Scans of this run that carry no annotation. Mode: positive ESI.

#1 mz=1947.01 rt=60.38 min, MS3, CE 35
MZ,Relative
1686.3948,0.06
1818.0425,0.04
1844.9277,0.46
1889.9907,0.06
1894.9407,0.04
1926.4646,0.04
1930.8457,1.00
1937.5901,0.20
1939.1401,0.08
1942.3022,0.03

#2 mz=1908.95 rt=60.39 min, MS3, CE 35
MZ,Relative
916.7111,0.05
1661.9263,0.07
1774.1226,0.03
1827.0498,0.93
1835.5525,0.05
1870.1995,1.00
1872.9326,0.04
1882.2522,0.05
1894.2812,0.04
1901.7322,0.08

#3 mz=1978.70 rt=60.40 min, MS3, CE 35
MZ,Relative
1811.7385,0.72
1858.4094,0.38
1922.6934,0.43
1939.5837,0.29
1948.2458,0.46
1952.5869,0.26
1960.8257,1.00
1963.1909,0.27
1968.0559,0.50
1969.0791,0.22

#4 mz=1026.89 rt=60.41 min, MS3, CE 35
MZ,Relative
589.7004,0.17
990.9399,1.00
991.6348,0.24

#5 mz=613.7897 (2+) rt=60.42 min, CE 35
MZ,Relative
322.1494,0.08
420.9625,0.43
492.0284,0.31
641.2433,0.12
717.3706,0.09
735.4152,0.78
736.1206,0.08
806.4395,1.00
962.4207,0.15
1061.3826,0.66

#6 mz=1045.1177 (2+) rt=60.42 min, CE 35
MZ,Relative
988.8094,0.21
1031.1992,0.12
1874.3694,0.72
1885.8776,0.11
1945.4934,1.00
1947.2023,0.10
1980.7186,0.12
1981.3386,0.12
1986.0964,0.12
1998.8153,0.15

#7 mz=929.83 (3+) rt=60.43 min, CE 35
MZ,Relative
874.4476,0.25
990.9103,0.35
1026.4177,0.23
1930.2826,1.00
1966.9276,0.42
1968.5491,0.50
1981.8927,0.25
1990.0602,0.35
1997.3600,0.51
1998.7062,0.61

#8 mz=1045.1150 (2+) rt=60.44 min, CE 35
MZ,Relative
835.0206,0.15
981.0143,0.14
988.6151,0.23
1031.0724,0.14
1895.9427,0.21
1948.7346,0.27
1957.4827,0.14
1980.6715,1.00
1998.8212,0.74
1999.6373,0.52

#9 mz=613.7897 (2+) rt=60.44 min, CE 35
MZ,Relative
321.9714,0.21
421.1310,0.56
492.0594,0.63
531.3188,0.23
735.4023,0.64
736.3841,0.13
806.4016,1.00
807.5015,0.18
1061.2649,0.84
1062.3611,0.20

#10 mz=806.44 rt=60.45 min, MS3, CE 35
MZ,Relative
282.1493,0.13
358.4095,0.16
491.4637,0.11
499.4222,0.17
526.2495,0.25
541.8031,0.33
613.7280,0.16
638.5428,1.00
641.3204,0.73
659.4307,0.22

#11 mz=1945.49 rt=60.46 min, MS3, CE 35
MZ,Relative
1792.3933,0.03
1870.3191,0.09
1873.5298,0.12
1907.9722,0.10
1925.0476,1.00
1926.7424,0.07
1939.0066,0.02

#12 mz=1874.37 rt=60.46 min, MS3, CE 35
MZ,Relative
609.4101,0.23
1755.7250,0.26
1794.4955,0.21
1820.4769,1.00
1849.0597,0.32
1857.2264,0.67
1865.3354,0.19
1866.4701,0.21
1867.9449,0.24
1870.2777,0.24

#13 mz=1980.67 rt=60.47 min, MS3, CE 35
MZ,Relative
1842.7827,0.12
1907.9397,0.76
1913.3076,0.21
1917.6682,1.00
1924.6653,0.16
1941.1484,0.15
1948.1177,0.21
1955.3171,0.35
1974.5886,0.15
1976.6736,0.12

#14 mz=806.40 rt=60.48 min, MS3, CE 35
MZ,Relative
326.1041,0.30
471.5143,0.09
473.1797,0.17
491.3285,0.70
524.2048,0.09
542.5349,0.13
613.5117,0.13
623.3196,0.07
638.3956,0.54
641.3388,1.00

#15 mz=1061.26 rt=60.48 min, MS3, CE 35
MZ,Relative
338.8078,0.18
500.3516,0.09
528.2026,1.00
656.0273,0.11
928.8018,0.14

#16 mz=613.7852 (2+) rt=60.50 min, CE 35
MZ,Relative
322.0585,0.12
421.1702,0.56
491.5847,0.09
492.2318,0.57
531.2720,0.12
570.4959,0.07
641.3697,0.10
735.4233,0.55
806.4145,1.00
1061.4150,0.74

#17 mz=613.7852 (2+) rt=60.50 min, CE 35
MZ,Relative
421.1360,0.71
492.0477,0.73
493.1262,0.07
531.3254,0.22
735.3591,0.60
736.2595,0.11
806.3580,1.00
807.5102,0.20
1061.2363,0.86
1062.3667,0.30

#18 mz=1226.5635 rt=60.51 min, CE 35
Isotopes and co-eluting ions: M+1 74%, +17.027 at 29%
MZ,Relative
924.4646,1.00
968.0399,0.56
993.1589,0.20
1061.7690,0.34
1064.9402,0.28
1067.9495,0.22
1121.1111,0.65
1160.0469,0.52
1163.3933,0.34
1184.8071,0.40

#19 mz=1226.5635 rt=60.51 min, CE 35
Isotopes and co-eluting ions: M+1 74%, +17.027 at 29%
MZ,Relative
491.3272,0.30
735.4510,1.00
736.3997,0.29
806.7544,0.38
948.8138,0.32
1052.6782,0.54
1124.6176,0.38
1155.4983,0.42
1208.8737,0.31
1209.7065,0.47

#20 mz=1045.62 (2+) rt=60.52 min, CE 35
MZ,Relative
778.2736,0.34
835.2950,0.45
916.6003,0.27
988.7959,1.00
1960.9382,0.47
1970.3180,0.34
1974.6818,0.24
1985.8514,0.28
1994.7560,0.43
1998.9825,0.26

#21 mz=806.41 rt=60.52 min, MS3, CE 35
MZ,Relative
326.1449,0.14
473.2842,0.10
491.2915,0.58
542.5345,0.10
613.4419,0.13
623.3398,0.20
638.4618,0.30
641.3632,1.00
735.4117,0.06
788.4388,0.08

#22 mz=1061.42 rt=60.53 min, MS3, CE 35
MZ,Relative
316.3388,0.14
326.4615,0.09
329.2576,0.59
425.5763,0.21
492.1410,1.00
499.6899,0.35
570.2653,0.58
641.2208,0.34
961.8802,0.32
1043.2177,0.36

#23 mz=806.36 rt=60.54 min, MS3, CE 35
MZ,Relative
326.1664,0.15
397.3179,0.11
471.1826,0.13
473.2398,0.13
491.3419,0.52
524.3277,0.09
613.4538,0.19
638.2689,0.46
641.4277,1.00
788.3830,0.13

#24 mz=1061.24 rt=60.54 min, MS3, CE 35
MZ,Relative
383.5457,0.13
403.2820,0.35
570.2753,1.00
649.2795,0.18
963.8494,0.15

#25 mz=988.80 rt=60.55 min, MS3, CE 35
MZ,Relative
536.5647,0.38
777.8685,0.55
810.5863,0.37
826.1138,0.56
838.1678,0.55
860.7048,0.67
907.6343,0.37
923.2927,0.40
924.7761,0.74
966.3076,1.00

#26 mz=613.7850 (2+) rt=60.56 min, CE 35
MZ,Relative
322.0018,0.10
421.0895,0.56
492.1534,0.63
531.2020,0.25
735.4094,0.60
736.3471,0.13
806.4409,1.00
807.5043,0.12
1061.2678,0.78
1062.4490,0.13

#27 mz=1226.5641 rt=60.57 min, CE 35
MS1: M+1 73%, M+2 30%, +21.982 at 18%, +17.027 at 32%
MZ,Relative
1007.6888,0.51
1052.6602,1.00
1081.0359,0.89
1149.9324,0.46
1168.6719,0.64
1184.5203,0.46
1186.7690,0.51
1192.2283,0.97
1195.7775,0.51
1204.2520,0.69

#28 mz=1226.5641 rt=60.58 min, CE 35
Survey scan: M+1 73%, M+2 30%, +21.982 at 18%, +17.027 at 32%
MZ,Relative
471.1701,0.08
570.3544,0.08
592.4135,0.09
735.4281,1.00
736.1984,0.08
806.3052,0.46
962.0907,0.11
1033.6791,0.09
1061.3994,0.73
1070.1403,0.09

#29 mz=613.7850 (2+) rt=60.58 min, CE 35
MZ,Relative
321.9167,0.15
421.1030,0.74
492.1924,0.63
531.3760,0.24
735.3683,0.60
736.3709,0.32
806.4305,1.00
807.4069,0.38
1061.2548,0.89
1062.3584,0.44

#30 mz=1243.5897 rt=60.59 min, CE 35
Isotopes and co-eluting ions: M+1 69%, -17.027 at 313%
MZ,Relative
341.8834,1.00
580.7253,0.17
898.6577,0.24
1072.6045,0.62
1085.4185,0.90
1111.7025,0.16
1156.8538,0.15
1225.4219,0.35
1226.8749,0.28
1228.5823,0.62

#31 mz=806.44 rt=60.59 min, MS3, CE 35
MZ,Relative
226.9943,0.08
326.1625,0.16
473.1978,0.15
491.2894,0.68
542.3397,0.13
613.5849,0.19
623.3912,0.12
638.4135,0.33
641.4335,1.00
788.4581,0.10

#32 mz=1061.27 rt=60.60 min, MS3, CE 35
MZ,Relative
491.7117,0.30
834.1370,0.12
914.7054,1.00
1046.6360,0.15
1048.0627,0.14

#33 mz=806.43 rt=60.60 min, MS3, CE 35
MZ,Relative
326.1896,0.16
473.2827,0.13
491.3862,0.54
524.3223,0.09
542.4874,0.09
613.4752,0.14
623.3417,0.12
638.3716,0.41
641.4290,1.00
788.4404,0.13

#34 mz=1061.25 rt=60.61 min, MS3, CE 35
MZ,Relative
736.5389,1.00

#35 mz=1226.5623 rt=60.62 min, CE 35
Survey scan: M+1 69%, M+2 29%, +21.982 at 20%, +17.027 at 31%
MZ,Relative
539.4106,0.45
738.3838,0.45
783.5333,0.26
887.8853,0.26
914.3307,0.40
930.5529,0.67
1019.4252,0.43
1061.6401,0.79
1202.7048,0.39
1208.4026,1.00

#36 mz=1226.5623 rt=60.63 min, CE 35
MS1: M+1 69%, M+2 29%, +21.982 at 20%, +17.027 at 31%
MZ,Relative
471.3257,0.23
491.2027,0.31
641.6142,0.20
688.3206,0.16
735.4733,0.50
806.3588,0.25
962.1344,0.23
1061.4148,1.00
1161.2051,0.18
1208.2529,0.18

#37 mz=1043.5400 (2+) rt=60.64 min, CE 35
MZ,Relative
735.5514,0.15
806.5027,0.47
887.5614,0.12
960.9707,0.16
1280.6665,1.00
1351.6697,0.53
1956.8143,0.21
1963.1227,0.18
1987.3982,0.41
1992.4760,0.11

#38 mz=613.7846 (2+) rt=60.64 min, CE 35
MZ,Relative
421.0607,0.85
422.2039,0.25
492.1562,0.71
493.1475,0.21
735.4400,0.59
736.4885,0.45
806.4485,1.00
807.4639,0.84
1061.2118,0.61
1062.2999,0.80

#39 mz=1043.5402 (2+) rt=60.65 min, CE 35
MZ,Relative
1125.6438,0.25
1851.1315,0.43
1875.6422,0.11
1886.5895,0.26
1952.7289,0.21
1991.7687,1.00
1992.8995,0.54
1995.0739,0.49
1997.0243,0.69
1999.1486,0.62

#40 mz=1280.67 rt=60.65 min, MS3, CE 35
MZ,Relative
542.1827,0.25
570.3734,0.51
641.2067,0.29
711.3398,0.54
765.3716,0.97
866.5455,0.76
935.5643,0.27
1092.4561,0.31
1209.6467,0.42
1252.5996,1.00

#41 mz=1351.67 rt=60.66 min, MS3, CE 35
MZ,Relative
958.5670,1.00
1107.5735,0.56

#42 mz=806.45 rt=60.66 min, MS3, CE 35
MZ,Relative
326.1442,0.14
473.2850,0.16
490.7642,0.07
491.4138,0.80
542.0295,0.09
570.3007,0.13
613.4227,0.25
623.3652,0.13
638.4517,0.41
641.4428,1.00

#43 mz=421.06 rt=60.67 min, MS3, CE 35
MZ,Relative
294.0099,0.05
321.9893,1.00
392.8182,0.29

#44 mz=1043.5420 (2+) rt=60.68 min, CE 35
MZ,Relative
806.4152,0.23
1280.6250,0.58
1351.8302,0.24
1913.5731,0.74
1947.8575,1.00
1949.7709,0.31
1974.3810,0.19
1988.0240,0.26
1993.2175,0.32
1994.4006,0.28

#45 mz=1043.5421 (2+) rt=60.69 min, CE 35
MZ,Relative
1872.0496,0.05
1877.5177,0.03
1891.5632,0.10
1894.3365,0.04
1927.1793,0.02
1960.2380,0.02
1969.2981,0.03
1976.6285,0.05
1992.2429,1.00
1999.8065,0.03

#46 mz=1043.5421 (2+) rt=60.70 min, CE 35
MZ,Relative
806.5627,0.40
807.4181,0.24
961.3457,0.48
1280.7537,0.66
1281.6875,0.78
1351.5739,0.33
1352.6583,0.43
1596.7452,0.30
1951.9830,1.00
1962.0643,0.29

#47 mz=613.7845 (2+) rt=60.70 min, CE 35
MZ,Relative
321.9555,0.13
421.0925,0.59
492.1291,0.67
531.4503,0.28
735.4081,0.65
736.3959,0.22
806.4144,1.00
807.5440,0.31
1061.3010,0.83
1062.3918,0.26

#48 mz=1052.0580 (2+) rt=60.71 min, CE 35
MZ,Relative
491.3187,0.19
570.3438,0.15
735.4571,1.00
806.5089,0.20
887.4513,0.49
1958.9138,0.68
1988.2670,0.08
1995.5392,0.17
1997.8959,0.25
1999.8513,0.25

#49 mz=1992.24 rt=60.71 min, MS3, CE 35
MZ,Relative
1860.6826,0.11
1886.4333,0.15
1896.1216,0.07
1910.1116,0.06
1946.6096,1.00
1959.7800,0.12
1964.6299,0.06
1981.8716,0.14
1984.8879,0.36
1985.9558,0.13

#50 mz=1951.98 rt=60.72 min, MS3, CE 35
MZ,Relative
1532.9177,0.04
1695.8193,0.06
1798.8135,0.05
1812.6082,0.07
1839.6880,0.08
1905.7727,0.08
1916.3572,0.08
1930.0398,1.00
1937.7781,0.58
1941.5178,0.21

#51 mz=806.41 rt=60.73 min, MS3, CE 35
MZ,Relative
326.2377,0.14
397.1496,0.08
491.2706,0.78
524.3704,0.09
542.2825,0.11
613.4406,0.15
623.4124,0.14
638.4283,0.30
641.3264,1.00
788.4503,0.12

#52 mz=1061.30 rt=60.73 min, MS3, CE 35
MZ,Relative
492.2549,1.00
1043.6110,0.71

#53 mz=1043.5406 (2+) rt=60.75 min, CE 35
MZ,Relative
735.5087,0.16
806.4160,0.40
960.9531,0.32
1280.7263,1.00
1351.7758,0.45
1524.7853,0.19
1595.8269,0.15
1939.3430,0.17
1940.8728,0.14
1977.9274,0.14

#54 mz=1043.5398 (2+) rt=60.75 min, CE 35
MZ,Relative
1909.2433,0.25
1935.8378,0.23
1937.6091,0.57
1972.2283,0.41
1979.1498,1.00
1981.8713,0.31
1982.7596,0.23
1984.4691,0.31
1986.7126,0.68
1999.8043,0.60

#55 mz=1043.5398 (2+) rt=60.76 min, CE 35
MZ,Relative
735.4600,0.20
806.4434,0.33
961.2579,0.29
1280.5594,0.68
1281.5549,1.00
1351.6089,0.24
1352.6710,0.34
1938.5028,0.28
1949.3905,0.84
1976.7938,0.23

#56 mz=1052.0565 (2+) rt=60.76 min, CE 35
MZ,Relative
735.5061,0.70
887.3995,0.41
1928.6859,1.00
1943.3582,0.47
1951.2913,0.27
1966.9369,0.17
1969.0702,0.27
1970.0922,0.24
1979.4567,0.28
1993.0599,0.29

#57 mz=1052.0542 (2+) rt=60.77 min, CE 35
MZ,Relative
735.4420,0.22
1948.0847,0.18
1954.8492,1.00
1962.1580,0.32
1964.0094,0.58
1982.2328,0.48
1985.5577,0.19
1987.8109,0.27
1994.1311,0.38
1996.7157,0.49

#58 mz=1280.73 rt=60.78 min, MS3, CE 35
MZ,Relative
541.2568,0.22
717.3467,0.37
935.4766,0.27
947.5353,0.27
963.7190,0.45
1018.4561,0.26
1034.6600,1.00
1110.6931,0.45
1133.8293,0.26
1252.4386,0.26

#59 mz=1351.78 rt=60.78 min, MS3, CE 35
MZ,Relative
790.4507,0.35
1008.6116,0.27
1034.5667,0.38
1036.6312,0.27
1090.0295,0.34
1105.5597,0.28
1107.5228,0.74
1204.7734,0.29
1323.3979,1.00
1324.0471,0.41

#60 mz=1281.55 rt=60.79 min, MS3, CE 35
MZ,Relative
719.5002,0.28
864.1752,0.54
966.5311,0.64
1034.4896,0.41
1036.5405,0.73
1110.5128,0.63
1153.5773,0.29
1209.5153,1.00
1262.6967,0.58
1263.6631,0.31

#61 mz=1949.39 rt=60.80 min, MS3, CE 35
MZ,Relative
1823.3530,0.60
1895.7561,0.19
1906.1355,0.42
1909.3015,1.00
1915.9529,0.25
1928.7415,0.82
1931.3540,0.39
1939.9006,0.44
1945.3137,0.86
1946.7998,0.67

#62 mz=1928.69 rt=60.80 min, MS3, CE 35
MZ,Relative
1736.3755,0.17
1860.6750,0.55
1864.1106,0.21
1881.2251,0.43
1890.5652,1.00
1902.1418,0.97
1908.0881,0.19
1912.6272,0.32
1914.5225,0.21
1927.0818,0.44

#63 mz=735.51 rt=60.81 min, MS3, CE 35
MZ,Relative
227.2514,0.11
265.2426,0.06
326.2190,0.18
344.4937,0.09
373.9429,0.04
425.4840,0.06
491.3704,1.00
542.2794,0.23
552.3704,0.05
570.2770,0.38

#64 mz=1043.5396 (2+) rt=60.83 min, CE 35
MZ,Relative
806.4181,0.29
961.4785,0.48
1280.6824,0.74
1281.6365,0.66
1351.6100,0.30
1352.5636,0.37
1792.0538,0.42
1952.3156,0.40
1970.3519,1.00
1990.2717,0.36

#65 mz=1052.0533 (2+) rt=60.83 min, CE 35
MZ,Relative
735.4140,0.45
887.5950,0.25
1887.8019,0.09
1952.3303,0.13
1965.3732,0.29
1968.4684,0.29
1979.3323,0.15
1985.9089,1.00
1991.4158,0.14
1993.4308,0.21

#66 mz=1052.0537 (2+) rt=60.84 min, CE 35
MZ,Relative
1870.0287,0.43
1935.0988,0.04
1959.2957,0.04
1969.8108,0.07
1979.4010,0.06
1980.8455,0.07
1983.0741,0.06
1985.2972,0.14
1986.2294,1.00
1994.2634,0.16

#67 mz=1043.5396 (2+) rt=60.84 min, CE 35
MZ,Relative
1280.7329,0.23
1281.5781,0.41
1282.6167,0.35
1353.5526,0.33
1891.0583,0.26
1964.2903,0.35
1984.0006,0.50
1987.3195,0.43
1992.6622,0.60
1999.5126,1.00

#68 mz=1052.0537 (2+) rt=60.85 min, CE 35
MZ,Relative
491.2511,0.17
735.4113,1.00
788.5402,0.10
806.5310,0.23
887.4519,0.50
1929.2932,0.09
1963.9459,0.15
1978.4064,0.53
1984.8749,0.10
1994.0862,0.49

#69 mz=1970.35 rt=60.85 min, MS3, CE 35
MZ,Relative
1889.0098,0.04
1896.3413,0.82
1901.9290,0.10
1907.4812,0.04
1918.2500,0.13
1940.0417,1.00
1944.3826,0.04
1961.3462,0.06
1966.0830,0.29
1967.6936,0.16

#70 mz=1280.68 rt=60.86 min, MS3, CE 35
MZ,Relative
465.0887,0.62
504.8721,0.83
587.2732,0.58
740.4231,0.57
844.3074,0.60
866.5576,0.58
963.5757,0.74
1008.4847,0.62
1034.6641,0.58
1252.8480,1.00

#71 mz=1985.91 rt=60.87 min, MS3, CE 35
MZ,Relative
1859.6326,0.18
1919.8894,0.32
1929.7358,0.30
1935.2874,0.39
1949.8552,0.46
1956.3779,0.34
1971.0291,0.50
1974.4280,0.55
1981.9548,1.00
1982.6248,0.52

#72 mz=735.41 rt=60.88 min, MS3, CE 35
MZ,Relative
326.0867,0.26
452.9313,0.12
471.5582,0.19
473.5582,0.04
491.2241,1.00
530.5542,0.04
542.2256,0.08
570.3774,0.41
638.2747,0.07
717.4117,0.06

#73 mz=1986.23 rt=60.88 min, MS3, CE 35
MZ,Relative
1839.2112,0.25
1854.9570,0.39
1864.5774,0.16
1919.3423,0.62
1948.3606,0.65
1956.7969,0.23
1963.8357,1.00
1966.0911,0.70
1980.3062,0.14
1984.4441,0.15

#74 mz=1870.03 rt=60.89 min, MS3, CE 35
MZ,Relative
680.0201,0.15
1054.6501,0.11
1634.2400,0.11
1673.0127,0.10
1771.9840,0.15
1833.2418,0.17
1845.2108,0.44
1847.3732,0.13
1851.4391,1.00
1852.7250,0.18

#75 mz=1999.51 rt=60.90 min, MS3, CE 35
MZ,Relative
1828.3171,0.20
1936.4460,0.12
1938.9060,0.06
1949.6741,0.08
1962.3186,1.00
1975.8201,0.13
1976.4360,0.62
1978.0476,0.11
1991.9231,0.19
1993.0962,0.12

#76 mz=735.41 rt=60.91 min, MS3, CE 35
MZ,Relative
227.2295,0.08
245.0354,0.12
326.1820,0.22
425.4342,0.09
453.2578,0.05
491.2732,0.69
542.3428,0.26
570.3640,1.00
638.4911,0.14
717.5435,0.08

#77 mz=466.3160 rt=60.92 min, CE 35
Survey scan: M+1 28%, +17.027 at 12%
MZ,Relative
355.3552,0.04
373.2928,0.04
412.3670,0.21
430.3371,0.81
448.1589,1.00

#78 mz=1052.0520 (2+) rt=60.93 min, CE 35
MZ,Relative
1937.9358,0.17
1941.8879,0.54
1954.2596,0.40
1959.9998,0.16
1961.1488,0.35
1962.4672,1.00
1965.4807,0.42
1987.3630,0.32
1990.8396,0.53
1999.3744,0.66

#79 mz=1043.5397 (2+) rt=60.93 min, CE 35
MZ,Relative
961.8925,0.11
1280.5938,0.09
1281.5731,0.20
1282.6836,0.20
1903.9275,0.91
1953.0129,0.13
1962.4384,0.10
1984.8248,0.58
1994.4816,1.00
1998.3136,0.46

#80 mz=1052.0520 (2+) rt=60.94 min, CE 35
MZ,Relative
735.4551,0.85
887.5228,0.52
1962.2279,0.37
1965.7762,0.27
1975.7395,0.33
1979.9065,0.41
1986.0071,0.37
1987.4056,0.37
1993.9835,0.34
1996.4202,1.00

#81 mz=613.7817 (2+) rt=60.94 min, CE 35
MZ,Relative
321.9880,0.12
421.1538,0.45
492.0933,0.54
531.1384,0.18
570.4402,0.06
735.3834,0.58
796.4097,0.07
806.4972,1.00
905.3758,0.07
1061.3068,0.88

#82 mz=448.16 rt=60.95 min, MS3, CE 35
MZ,Relative
337.3392,0.02
355.3870,0.02
373.1960,0.08
412.2547,0.42
430.3627,1.00

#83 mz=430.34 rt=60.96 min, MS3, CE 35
MZ,Relative
337.3822,0.13
412.3103,1.00

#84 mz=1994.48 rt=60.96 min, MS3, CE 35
MZ,Relative
1807.5249,0.41
1848.4958,0.09
1915.0593,0.13
1917.5676,0.12
1937.4268,0.94
1966.7983,0.09
1971.9019,0.21
1973.1924,0.26
1984.2178,1.00
1985.1440,0.34

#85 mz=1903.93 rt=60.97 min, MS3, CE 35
MZ,Relative
819.1349,0.12
1708.7749,0.09
1827.1176,0.08
1838.6694,0.05
1864.2411,0.08
1868.5267,0.72
1871.4447,0.29
1890.4777,0.14
1892.2190,0.22
1895.0134,1.00

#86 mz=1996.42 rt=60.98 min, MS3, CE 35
MZ,Relative
1696.9912,0.26
1878.6780,0.33
1933.3088,0.42
1963.8391,0.54
1976.6482,0.47
1978.4202,1.00
1982.1829,0.47
1984.5723,1.00
1987.0156,0.47
1989.2285,0.61

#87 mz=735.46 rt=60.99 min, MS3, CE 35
MZ,Relative
326.3226,0.11
425.3989,0.09
428.2010,0.04
453.1882,0.20
471.4532,0.20
491.3195,1.00
542.1600,0.12
552.7005,0.05
570.3081,0.71
717.5412,0.08

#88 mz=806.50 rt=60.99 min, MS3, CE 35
MZ,Relative
316.4206,0.09
471.2645,0.13
473.4950,0.24
491.2586,0.45
514.3993,0.12
524.2096,0.15
613.6612,0.17
638.3868,0.38
641.2708,1.00
717.5139,0.11

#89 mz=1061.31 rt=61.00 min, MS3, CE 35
MZ,Relative
355.0488,1.00
378.0272,0.28

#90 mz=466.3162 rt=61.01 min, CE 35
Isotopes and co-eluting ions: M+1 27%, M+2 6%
MZ,Relative
355.4409,0.05
373.3580,0.04
412.4081,0.16
430.2513,0.80
448.1716,1.00

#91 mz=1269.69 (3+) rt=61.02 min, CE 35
MZ,Relative
933.7294,0.31
1032.6223,1.00
1138.4045,0.44
1301.6616,0.34
1387.2081,0.88
1472.9025,0.70
1484.8585,0.36
1545.7611,0.52
1635.9381,0.41
1909.9490,0.31

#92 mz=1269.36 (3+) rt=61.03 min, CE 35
MZ,Relative
1301.5920,0.17
1869.9290,0.59
1967.1609,0.34
1968.0007,0.31
1970.3480,1.00
1979.5634,0.17
1982.8289,0.51
1984.5404,0.27
1985.6381,0.18
1992.8536,0.23

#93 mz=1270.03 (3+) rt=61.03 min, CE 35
MZ,Relative
1032.6383,0.73
1130.7666,0.22
1138.5530,0.26
1301.6726,0.36
1387.5416,1.00
1472.7256,0.37
1545.7355,0.23
1988.0941,0.38
1992.1185,0.24
1998.2115,0.34

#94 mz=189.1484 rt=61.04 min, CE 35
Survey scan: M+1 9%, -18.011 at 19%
MZ,Relative
126.0978,0.03
143.1087,0.06
147.0711,0.03
161.1158,0.04
170.9876,1.00

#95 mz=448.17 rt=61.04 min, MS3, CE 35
MZ,Relative
355.3019,0.03
373.2609,0.05
412.3638,0.40
430.3827,1.00

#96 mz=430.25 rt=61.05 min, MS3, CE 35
MZ,Relative
319.3137,0.02
337.3463,0.11
412.3402,1.00

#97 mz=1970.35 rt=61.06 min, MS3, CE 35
MZ,Relative
1884.7109,0.09
1929.1279,0.32
1939.4197,0.22
1942.8706,0.10
1946.7412,0.28
1947.4597,0.54
1954.7161,1.00
1956.3396,0.49
1961.9973,0.62
1964.3931,0.87

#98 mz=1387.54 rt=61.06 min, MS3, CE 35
MZ,Relative
624.0914,0.49
847.3082,0.25
864.7849,0.28
954.2350,0.39
1138.5227,1.00
1228.7124,0.80
1272.7871,0.82
1301.8101,0.57
1320.4553,0.24
1369.3196,0.37

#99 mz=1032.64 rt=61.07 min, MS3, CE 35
MZ,Relative
365.1802,0.15
620.5894,0.55
725.5619,0.15
820.3729,0.23
836.5305,0.26
933.5997,0.23
935.5878,0.17
988.5828,0.22
1004.5986,0.15
1014.6799,1.00

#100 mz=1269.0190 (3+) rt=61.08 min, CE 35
MZ,Relative
1032.5737,1.00
1138.5957,0.30
1301.5134,0.33
1387.1985,0.61
1387.8531,0.23
1472.4076,0.28
1635.9238,0.31
1940.0247,0.23
1954.0236,0.26
1966.1780,0.56

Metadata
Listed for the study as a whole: food metagenome, blank sample
Instrument: LTQ-FT (Thermo Fisher Scientific)
Sample: food: Cheeses (processed); organism: food metagenome
Dataset: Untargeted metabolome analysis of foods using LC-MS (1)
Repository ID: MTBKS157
